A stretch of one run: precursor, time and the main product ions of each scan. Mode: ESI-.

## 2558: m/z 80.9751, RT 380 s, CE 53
intense (30-100%): 55.992 / 56.908 / 64.918

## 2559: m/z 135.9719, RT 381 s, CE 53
intense (30-100%): 83.581 / 91.992 / 135.973 | moderate (5-30%): 58.238

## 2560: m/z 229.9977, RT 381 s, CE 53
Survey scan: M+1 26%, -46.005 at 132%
intense (30-100%): 68.996 | moderate (5-30%): 57.987 / 64.026 / 69.999 / 112.987 / 113.991 / 114.922 / 119.880 / 132.061 / 138.063

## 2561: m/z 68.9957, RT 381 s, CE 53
intense (30-100%): 51.406 / 55.049 / 58.738

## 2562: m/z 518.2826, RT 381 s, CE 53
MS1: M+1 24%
intense (30-100%): 81.954 / 518.289 | moderate (5-30%): 79.958 / 82.962 / 83.958 / 91.992 | faint (0-5%): 106.983 / 108.978 / 115.921 / 126.004 / 128.056 / 264.962 / 297.345 / 321.727 / 331.737

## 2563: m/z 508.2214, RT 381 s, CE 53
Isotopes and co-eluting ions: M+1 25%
intense (30-100%): 79.958 | moderate (5-30%): 63.003 / 75.985 / 80.966 / 91.079 / 161.036 / 190.149 / 276.091 / 330.174 / 454.484 / 508.224

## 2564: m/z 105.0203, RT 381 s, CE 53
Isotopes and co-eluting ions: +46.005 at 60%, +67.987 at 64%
intense (30-100%): 59.014 / 105.021 | moderate (5-30%): 50.058 / 66.906 / 72.994

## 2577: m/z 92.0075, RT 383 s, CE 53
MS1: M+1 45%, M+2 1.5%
intense (30-100%): 56.810 / 62.323 / 77.074

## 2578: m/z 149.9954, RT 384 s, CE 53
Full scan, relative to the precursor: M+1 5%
intense (30-100%): 91.990 / 149.996 | moderate (5-30%): 57.952 / 73.882 / 98.058

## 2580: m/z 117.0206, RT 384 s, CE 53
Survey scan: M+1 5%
intense (30-100%): 73.030 | moderate (5-30%): 51.189 / 51.254 / 53.704 / 117.021

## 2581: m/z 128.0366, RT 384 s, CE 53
intense (30-100%): 128.037 | moderate (5-30%): 51.983 / 69.619 / 81.899 / 125.389

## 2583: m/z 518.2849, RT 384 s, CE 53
intense (30-100%): 81.954 / 518.290 | moderate (5-30%): 79.958 / 81.962 / 82.961 / 83.953 / 83.958 | faint (0-5%): 67.071 / 108.978 / 132.099 / 149.063

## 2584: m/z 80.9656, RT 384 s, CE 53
intense (30-100%): 80.966 | moderate (5-30%): 61.321 / 71.879

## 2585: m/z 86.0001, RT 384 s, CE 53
intense (30-100%): 86.000 | moderate (5-30%): 61.534 / 62.860 / 67.990 / 73.458

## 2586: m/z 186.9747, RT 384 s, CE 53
intense (30-100%): 80.966 / 91.991 | moderate (5-30%): 50.991 / 132.158 / 135.046 / 155.044 / 165.816

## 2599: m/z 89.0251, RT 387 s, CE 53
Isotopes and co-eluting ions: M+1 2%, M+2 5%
intense (30-100%): 89.025 | faint (0-5%): 50.787 / 58.656 / 85.314

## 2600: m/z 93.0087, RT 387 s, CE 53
intense (30-100%): 65.015 / 65.999 / 93.010

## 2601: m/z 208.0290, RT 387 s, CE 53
intense (30-100%): 79.958 / 124.009 | moderate (5-30%): 91.987 / 91.993 | faint (0-5%): 102.859 / 123.831 / 193.089

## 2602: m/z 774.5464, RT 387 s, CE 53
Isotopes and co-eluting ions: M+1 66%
intense (30-100%): 78.959 / 91.993 | moderate (5-30%): 62.964 / 272.823 / 455.120 / 774.550 | faint (0-5%): 59.014 / 61.012

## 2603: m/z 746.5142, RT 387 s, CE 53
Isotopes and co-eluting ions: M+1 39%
intense (30-100%): 78.959 / 746.517 | moderate (5-30%): 66.895 / 91.988 / 91.994 / 95.874 / 287.264 / 328.396 / 467.994

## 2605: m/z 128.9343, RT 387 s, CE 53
intense (30-100%): 84.944 / 91.989 / 91.995 | moderate (5-30%): 56.084 / 86.954 / 88.879 / 111.146 / 114.920 / 126.991

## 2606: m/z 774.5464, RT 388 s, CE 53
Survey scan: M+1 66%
intense (30-100%): 78.960 / 91.993 | moderate (5-30%): 186.901 / 217.096 / 262.206 / 265.246 / 311.688

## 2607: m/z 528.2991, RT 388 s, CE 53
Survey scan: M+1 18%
intense (30-100%): 79.958 / 91.991 / 528.304 | moderate (5-30%): 80.966 / 106.982 / 124.009 / 323.925 / 377.932 / 522.409 | faint (0-5%): 71.934

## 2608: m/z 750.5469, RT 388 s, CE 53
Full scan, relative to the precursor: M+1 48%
intense (30-100%): 78.959 / 91.989 / 750.552 | moderate (5-30%): 62.964 / 91.995 / 231.282 / 523.017 / 548.395 / 702.364

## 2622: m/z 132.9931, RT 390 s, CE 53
intense (30-100%): 68.996 / 91.989 | moderate (5-30%): 71.014 / 91.995 / 115.005

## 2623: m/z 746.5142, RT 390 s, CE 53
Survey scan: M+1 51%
intense (30-100%): 78.959 | moderate (5-30%): 59.014 / 87.092 / 91.992 / 98.920 / 99.864 / 505.221

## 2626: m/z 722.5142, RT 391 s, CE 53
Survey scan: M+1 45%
intense (30-100%): 78.959 / 722.514 | moderate (5-30%): 54.586 / 90.784 / 93.226 / 97.649 / 127.295 / 141.531 / 158.339 / 176.615 / 183.414

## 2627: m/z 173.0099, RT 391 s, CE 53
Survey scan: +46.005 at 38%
intense (30-100%): 53.493 / 55.998 / 62.572 / 66.225 / 67.720 / 72.650 / 84.367 / 90.846 / 111.373 / 111.946 / 117.972 / 123.645 / 134.645

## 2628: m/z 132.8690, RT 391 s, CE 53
intense (30-100%): 68.996 / 132.869 | moderate (5-30%): 82.980 / 91.992

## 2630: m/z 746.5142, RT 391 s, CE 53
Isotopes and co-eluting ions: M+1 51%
intense (30-100%): 78.959 / 91.988 / 91.995 | moderate (5-30%): 131.125 / 139.081 / 154.897 / 157.993 / 209.880 / 370.702 / 670.006

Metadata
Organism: Mus musculus
Acquired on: Thermo Q Exactive Orbitrap
Sample: material: duodenum intestinal content; time: 4 h after injection; dose: 3 µg per mouse; treatment: intracerebroventricular leptin; treatment group: Leptin; chromatography: HILIC; Merck SeQuant ZIC-HILIC (150 x 2.1 mm, 5 µm)
Dataset: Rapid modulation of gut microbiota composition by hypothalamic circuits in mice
